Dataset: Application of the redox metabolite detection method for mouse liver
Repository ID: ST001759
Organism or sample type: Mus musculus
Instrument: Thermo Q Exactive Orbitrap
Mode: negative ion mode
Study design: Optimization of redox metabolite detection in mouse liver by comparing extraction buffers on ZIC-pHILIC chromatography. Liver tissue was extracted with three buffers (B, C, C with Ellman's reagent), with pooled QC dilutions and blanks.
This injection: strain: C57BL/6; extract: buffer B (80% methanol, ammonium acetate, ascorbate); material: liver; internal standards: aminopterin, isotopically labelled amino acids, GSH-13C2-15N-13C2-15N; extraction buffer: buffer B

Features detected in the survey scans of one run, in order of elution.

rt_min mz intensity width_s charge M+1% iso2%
7.75 125.900 5.4e4 11 - - -
7.75 210.932 5.4e4 9 - - -
7.75 246.962 4.0e4 9 - - -
7.75 170.833 3.9e4 8 - - -
7.75 116.035 3.2e4 30 - - -
7.75 256.059 3.0e4 8 - - -
7.75 136.974 2.3e4 9 - - -
7.75 288.909 2.2e4 5 - - -
7.75 168.836 2.2e4 8 - - -
7.75 225.796 2.1e4 6 - - -
7.75 141.067 2.1e4 23 - - -
7.78 185.009 1.4e5 8 - - -
7.78 357.032 9.5e4 13 - - -
7.78 131.036 8.3e4 8 - - -
7.78 122.036 5.8e4 8 - - -
7.78 169.025 4.7e4 20 - - -
7.78 93.009 4.4e4 8 - - -
7.78 180.926 3.9e4 12 - - -
7.78 255.822 3.7e4 6 - - -
7.78 272.054 3.0e4 8 - - -
7.78 226.977 3.0e4 12 - - -
7.78 120.057 3.0e4 24 - - -
7.78 215.033 2.6e4 11 - - -
7.78 93.019 2.6e4 8 - - -
7.78 105.056 2.4e4 26 - - -
7.78 201.078 2.3e4 8 - - -
7.78 180.990 2.3e4 30 - - -
7.78 123.020 2.2e4 21 - - -
7.78 141.056 2.1e4 8 - - -
7.80 394.966 1.1e5 5 1 9 -
7.80 369.099 5.6e4 15 - - -
7.80 107.036 1.1e5 14 - - -
7.80 224.980 1.0e5 9 - - -
7.80 199.805 8.6e4 21 - - -
7.80 187.025 5.5e4 9 - - -
7.80 160.842 5.2e4 20 - - -
7.80 107.025 5.0e4 9 - - -
7.80 167.027 4.8e4 11 - - -
7.80 220.008 4.6e4 14 - - -
7.80 163.908 4.2e4 6 - - -
7.80 288.146 3.9e4 11 - - -
7.80 330.131 3.3e4 9 - - -
7.80 350.074 3.2e4 15 - - -
7.80 92.928 3.1e4 9 - - -
7.80 298.943 3.1e4 15 - - -
7.80 86.000 3.0e4 9 - - -
7.80 221.801 2.7e4 12 - - -
7.80 182.010 2.5e4 35 - - -
7.80 248.973 2.5e4 9 - - -
7.80 223.798 2.4e4 9 - - -
7.80 162.067 2.4e4 8 - - -
7.80 160.062 2.3e4 45 - - -
7.80 139.077 2.2e4 18 - - -
7.80 196.011 2.2e4 6 - - -
7.80 153.031 2.1e4 8 - - -
7.80 257.819 2.1e4 9 - - -
7.83 134.865 1.2e5 21 - - -
7.83 336.054 7.3e4 15 - - -
7.83 136.863 5.6e4 33 - - -
7.83 94.925 2.7e4 9 - - -
7.83 386.973 2.2e4 5 - - -
7.83 331.054 2.1e4 6 - - -
7.85 168.018 1.1e5 18 - - -
7.85 201.052 9.0e4 18 - - -
7.85 125.900 5.6e4 6 - - -
7.85 169.087 5.3e4 282 - - -
7.85 124.015 3.4e4 12 - - -
7.85 382.999 3.1e4 8 - - -
7.85 213.143 2.7e4 21 - - -
7.85 244.985 2.5e4 10 - - -
7.85 331.029 2.3e4 8 - - -
7.88 163.025 1.1e5 24 - - -
7.88 173.082 4.8e4 41 - - -
7.88 103.004 4.2e4 27 - - -
7.88 175.022 3.8e4 6 - - -
7.88 341.015 2.5e4 3 - - -
7.88 262.976 2.4e4 12 - - -
7.88 227.129 2.2e4 23 - - -
7.88 123.045 2.1e4 6 - - -
7.90 404.058 1.2e5 13 2 44 -
7.90 222.099 7.9e4 4 - - -
7.90 87.020 4.2e4 18 - - -
7.90 199.098 4.2e4 66 - - -
7.90 135.020 4.1e4 9 - - -
7.90 248.700 3.3e4 6 - - -
7.90 381.543 3.1e4 9 - - -
7.90 142.051 3.0e4 17 - - -
7.90 199.134 3.0e4 24 - - -
7.90 262.153 2.7e4 6 - - -
7.90 125.097 2.4e4 14 - - -
7.90 175.010 2.0e4 6 - - -
7.92 315.022 3.4e4 15 - - -
7.93 483.060 4.6e4 9 - - -
7.93 131.036 4.5e4 12 - - -
7.93 279.069 4.0e4 4 - - -
7.93 113.061 3.8e4 101 - - -
7.93 131.072 3.5e4 42 - - -
7.93 162.839 3.4e4 14 - - -
7.93 305.082 2.9e4 12 - - -
7.93 164.955 2.4e4 8 - - -
7.93 172.986 2.2e4 6 - - -
7.95 134.895 6.0e4 18 - - -
7.95 134.988 5.9e4 9 - - -
7.95 233.048 3.4e4 4 - - -
7.95 126.020 2.9e4 50 - - -
7.95 269.212 2.7e4 4 - - -
7.95 86.000 2.1e4 6 - - -
7.98 384.119 1.5e5 15 - - -
7.98 98.967 9.1e4 23 - - -
7.98 279.037 7.7e4 16 - - -
7.98 279.069 5.8e4 4 - - -
7.98 234.697 5.3e4 6 - - -
7.98 173.093 4.8e4 15 - - -
7.98 344.036 4.4e4 12 - - -
7.98 220.147 3.6e4 7 - - -
7.98 211.134 3.2e4 32 - - -
7.98 272.071 3.2e4 7 - - -
7.98 279.033 3.0e4 11 - - -
7.98 367.359 2.5e4 3 - - -
7.98 366.973 2.5e4 3 - - -
7.98 163.909 2.4e4 6 - - -
7.98 250.947 2.4e4 15 - - -
7.98 123.009 2.3e4 20 - - -
7.98 252.944 2.2e4 10 - - -
7.98 247.170 2.0e4 9 - - -
7.98 308.995 2.0e4 15 - - -
8.00 194.986 1.2e5 18 - - -
8.00 245.114 8.6e4 12 - - -
8.00 214.971 6.4e4 26 - - -
8.00 296.135 5.7e4 11 - - -
8.00 295.054 5.1e4 12 - - -
8.00 519.152 3.9e4 11 1 30 -
8.00 541.133 3.7e4 13 - - -
8.00 173.118 2.4e4 6 - - -
8.00 454.155 2.3e4 12 - - -
8.00 257.240 2.1e4 6 - - -
8.00 503.010 2.0e4 6 - - -
8.02 295.013 2.0e4 12 - - -
8.03 351.008 1.1e5 16 - - -
8.03 96.978 9.9e4 12 - - -
8.03 190.988 7.8e4 26 - - -
8.03 125.900 6.2e4 6 - - -
8.03 194.997 4.7e4 18 - - -
8.03 452.072 3.3e4 12 - - -
8.03 429.075 2.7e4 9 - - -
8.03 467.043 2.3e4 5 - - -
8.05 403.063 7.7e4 11 - - -
8.05 391.001 7.7e4 15 1 20 -
8.05 135.072 6.4e4 14 - - -
8.05 309.014 5.0e4 12 - - -
8.05 353.005 4.8e4 5 - - -
8.05 385.111 3.9e4 12 - - -
8.05 509.027 3.7e4 14 - - -
8.05 372.990 2.9e4 12 - - -
8.05 157.051 2.9e4 32 - - -
8.05 525.001 2.8e4 3 - - -
8.05 511.024 2.4e4 7 - - -
8.05 247.047 2.2e4 11 - - -
8.05 93.018 2.2e4 7 - - -
8.07 609.089 6.3e4 11 - - -
8.07 408.967 2.2e4 8 - - -
8.08 135.042 5.4e4 11 - - -
8.08 445.052 4.9e4 6 - - -
8.08 603.071 3.0e4 11 - - -
8.08 346.118 2.6e4 8 - - -
8.08 164.955 2.6e4 24 - - -
8.08 283.069 2.3e4 6 - - -
8.08 126.056 2.2e4 6 - - -
8.08 93.019 2.1e4 6 - - -
8.08 464.992 2.0e4 5 - - -
8.10 561.083 2.6e4 9 - - -
8.10 309.023 1.2e5 16 - - -
8.10 134.988 6.8e4 9 - - -
8.10 279.069 5.9e4 6 - - -
8.10 161.026 4.9e4 20 - - -
8.10 230.980 4.0e4 14 - - -
8.10 330.998 3.7e4 14 - - -
8.10 127.040 3.6e4 78 - - -
8.10 172.986 3.4e4 15 - - -
8.10 405.097 3.0e4 6 - - -
8.10 213.143 2.9e4 12 - - -
8.10 459.054 2.6e4 12 - - -
8.10 154.996 2.5e4 12 - - -
8.10 667.049 2.4e4 11 - - -
8.10 335.043 2.2e4 11 - - -
8.10 386.972 2.1e4 5 - - -
8.10 254.963 2.0e4 9 - - -
8.13 315.031 1.2e5 12 1 15 -
8.13 238.007 6.6e4 27 - - -
8.13 100.040 4.0e4 158 - - -
8.13 397.024 3.7e4 10 - - -
8.13 473.051 2.6e4 9 - - -
8.13 94.030 2.2e4 6 - - -
8.13 125.036 2.2e4 8 - - -
8.13 269.212 2.1e4 8 - - -
8.13 88.988 2.1e4 8 - - -
8.15 298.943 5.6e4 5 - - -
8.15 344.980 2.2e4 5 - - -
8.15 185.009 1.1e5 6 - - -
8.15 131.036 1.0e5 6 - - -
8.15 394.966 1.0e5 5 - - -
8.15 220.008 9.9e4 21 - - -
8.15 135.037 8.8e4 9 - - -
8.15 249.042 5.9e4 6 - - -
8.15 175.022 4.9e4 17 - - -
8.15 163.908 4.6e4 11 - - -
8.15 107.025 4.4e4 8 - - -
8.15 118.005 3.9e4 6 - - -
8.15 233.047 3.5e4 3 - - -
8.15 86.000 3.5e4 8 - - -
8.15 175.010 3.2e4 17 - - -
8.15 244.985 2.7e4 5 - - -
8.15 72.993 2.4e4 27 - - -
8.15 127.897 2.3e4 6 - - -
8.15 125.097 2.2e4 14 - - -
8.15 349.039 2.0e4 15 - - -
8.18 334.992 7.1e4 14 1 17 -
8.18 337.013 4.7e4 9 - - -
8.18 315.057 4.0e4 9 - - -
8.18 140.036 2.7e4 14 - - -
8.18 192.103 2.3e4 14 - - -
8.18 133.066 2.1e4 26 - - -
8.20 285.537 1.1e5 12 - - -
8.20 197.004 1.1e5 15 - - -
8.20 262.976 6.7e4 15 - - -
8.20 437.026 5.9e4 12 1 16 -
8.20 308.995 4.3e4 6 - - -
8.20 267.025 4.2e4 11 - - -
8.20 302.969 3.4e4 9 - - -
8.20 327.057 2.7e4 17 - - -
8.20 151.051 2.5e4 11 - - -
8.20 296.952 2.4e4 8 - - -
8.20 112.999 2.3e4 21 - - -
8.20 331.029 2.2e4 9 - - -
8.20 123.045 2.1e4 18 - - -
8.20 162.093 2.1e4 11 - - -
8.20 139.015 2.1e4 26 - - -
8.20 142.999 2.0e4 17 - - -
8.22 325.095 9.3e4 11 1 13 -
8.22 316.981 5.2e4 12 - - -
8.23 135.025 1.3e5 5 - - -
8.23 156.943 7.0e4 8 - - -
8.23 594.064 5.0e4 9 1 30 -
8.23 219.012 4.2e4 27 - - -
8.23 345.105 2.8e4 8 - - -
8.23 179.019 2.7e4 11 - - -
8.23 274.130 2.7e4 6 - - -
8.23 154.015 2.4e4 9 - - -
8.23 149.061 2.1e4 21 - - -
8.23 212.979 2.1e4 9 - - -
8.23 248.973 2.1e4 11 - - -
8.25 157.037 1.1e5 20 - - -
8.25 134.047 1.1e5 18 - - -
8.25 202.036 6.2e4 21 - - -
8.25 97.004 3.7e4 9 - - -
8.25 163.113 3.3e4 57 - - -
8.25 852.151 2.6e4 9 - - -
8.25 208.935 2.3e4 11 - - -
8.25 139.077 2.2e4 27 - - -
8.25 190.036 2.1e4 6 - - -
8.25 353.090 2.0e4 14 - - -
8.28 222.915 7.8e4 14 - - -
8.28 125.900 6.9e4 14 - - -
8.28 425.569 5.7e4 9 2 29 -
8.28 137.967 3.8e4 35 - - -
8.28 94.993 3.1e4 29 - - -
8.28 93.018 2.3e4 21 - - -
8.28 86.025 2.2e4 14 - - -
8.28 136.052 2.1e4 14 - - -
8.28 333.996 2.1e4 14 - - -
8.30 394.966 7.4e4 5 - - -
8.30 370.070 2.7e4 14 - - -
8.30 228.932 1.2e5 14 - - -
8.30 140.978 6.6e4 17 - - -
8.30 204.913 5.4e4 17 - - -
8.30 198.955 4.1e4 15 - - -
8.30 217.049 3.4e4 12 - - -
8.30 108.046 2.6e4 14 - - -
8.30 74.994 2.5e4 14 - - -
8.30 286.038 2.5e4 14 - - -
8.30 152.535 2.3e4 11 - - -
8.30 334.896 2.0e4 12 - - -
8.33 173.540 7.1e4 15 - - -
8.33 201.113 2.8e4 39 - - -
8.33 255.032 2.6e4 4 - - -
8.33 199.134 2.5e4 12 - - -
8.33 220.936 2.3e4 10 - - -
8.33 312.915 2.2e4 3 - - -
8.33 238.889 2.1e4 6 - - -
8.35 188.939 1.1e5 18 - - -
8.35 122.968 9.0e4 18 - - -
8.35 206.950 6.6e4 18 - - -
8.35 162.960 6.3e4 15 - - -
8.35 154.948 5.5e4 21 - - -
8.35 203.054 4.2e4 12 - - -
8.35 91.040 3.8e4 39 - - -
8.35 262.908 3.5e4 11 - - -
8.35 349.091 3.3e4 14 - - -
8.35 258.921 3.1e4 15 - - -
8.35 232.925 3.1e4 14 - - -
8.35 140.036 3.1e4 11 - - -
8.35 298.914 2.9e4 5 - - -
8.35 226.997 2.8e4 17 - - -
8.35 169.098 2.8e4 26 - - -
8.35 321.096 2.4e4 13 - - -
8.35 144.975 2.4e4 17 - - -
8.35 149.010 2.2e4 9 - - -
8.35 153.020 2.2e4 18 - - -
8.37 244.906 3.2e4 15 - - -
8.38 111.009 6.2e4 26 - - -
8.38 342.075 3.7e4 12 - - -
8.38 127.897 2.6e4 12 - - -
8.40 394.966 9.8e4 5 - - -
8.40 376.137 7.8e4 12 1 18 -
8.40 275.041 7.0e4 23 - - -
8.40 174.041 4.8e4 18 - - -
8.40 116.929 3.1e4 23 - - -
8.40 184.968 2.9e4 18 - - -
8.40 194.940 2.3e4 9 - - -
8.40 207.139 2.2e4 21 - - -
8.43 83.014 3.7e4 17 - - -
8.43 294.904 2.4e4 18 - - -
8.43 151.051 2.3e4 14 - - -
8.45 218.950 4.4e4 24 - - -
8.45 135.036 3.4e4 12 - - -
8.45 107.934 2.3e4 9 - - -
8.45 170.082 2.0e4 9 - - -
8.48 119.035 1.5e5 8 - - -
8.48 155.994 1.1e5 18 - - -
8.48 96.977 9.1e4 6 - - -
8.48 315.094 8.5e4 22 - - -
8.48 369.122 4.0e4 10 - - -
8.48 75.045 2.6e4 9 - - -
8.48 93.001 2.6e4 27 - - -
8.48 300.040 2.3e4 29 - - -
8.48 126.056 2.0e4 21 - - -
8.50 132.067 3.2e4 15 - - -
8.50 397.116 2.0e4 14 - - -
8.53 86.970 3.0e4 8 - - -
8.53 294.135 3.0e4 30 - - -
8.53 353.071 2.7e4 14 - - -
8.53 133.014 2.2e4 24 - - -
8.55 146.961 4.7e4 24 - - -
8.55 125.900 4.4e4 8 - - -
8.55 122.033 3.7e4 63 - - -
8.55 195.032 3.6e4 8 - - -
8.55 166.023 3.3e4 35 - - -
8.55 257.026 3.1e4 9 - - -
8.55 215.093 2.1e4 12 - - -
8.55 167.108 2.1e4 11 - - -
8.55 252.073 2.0e4 5 - - -
8.58 83.014 5.4e4 5 - - -
8.58 136.040 5.1e4 42 - - -
8.58 169.123 4.1e4 42 - - -
8.58 145.123 3.9e4 59 - - -
8.58 155.072 3.4e4 33 - - -
8.58 111.045 3.2e4 24 - - -
8.58 84.991 3.1e4 26 - - -
8.58 289.054 3.1e4 12 - - -
8.58 173.118 2.4e4 6 - - -
8.58 280.236 2.3e4 8 - - -
8.58 163.113 2.2e4 8 - - -
8.58 505.248 2.2e4 6 - - -
8.60 308.099 1.0e5 17 1 15 -
8.61 111.009 8.2e4 11 - - -
8.61 182.010 3.4e4 20 - - -
8.61 153.031 3.3e4 9 - - -
8.61 152.035 3.2e4 118 - - -
8.61 479.089 2.9e4 15 - - -
8.61 251.009 2.7e4 12 - - -
8.61 142.051 2.7e4 27 - - -
8.62 238.128 2.6e4 8 - - -
8.63 217.034 1.3e5 14 - - -
8.63 141.980 9.6e4 21 - - -
8.63 99.009 8.4e4 5 - - -
8.63 399.096 6.3e4 5 - - -
8.63 261.059 4.0e4 7 - - -
8.63 280.029 3.9e4 14 - - -
8.63 201.038 3.6e4 30 - - -
8.63 74.025 2.8e4 20 - - -
8.63 381.102 2.5e4 8 - - -
8.63 377.003 2.4e4 9 - - -
8.63 141.004 2.3e4 11 - - -
8.63 139.002 2.2e4 8 - - -
8.63 233.191 2.1e4 6 - - -
8.65 339.075 5.3e4 3 - - -
8.65 267.073 5.0e4 4 - - -
8.66 299.025 1.2e5 17 - - -
8.66 413.092 8.6e4 12 1 15 -
8.66 247.063 4.3e4 13 - - -
8.66 220.147 4.0e4 7 - - -
8.66 96.009 3.3e4 23 - - -
8.66 141.019 3.0e4 15 - - -
8.66 306.985 2.9e4 3 - - -
8.66 103.004 2.5e4 6 - - -
8.66 221.155 2.4e4 11 - - -
8.66 299.036 2.3e4 12 - - -
8.66 293.019 2.0e4 4 - - -
8.66 233.007 2.0e4 4 - - -
8.67 385.105 5.5e4 12 - - -
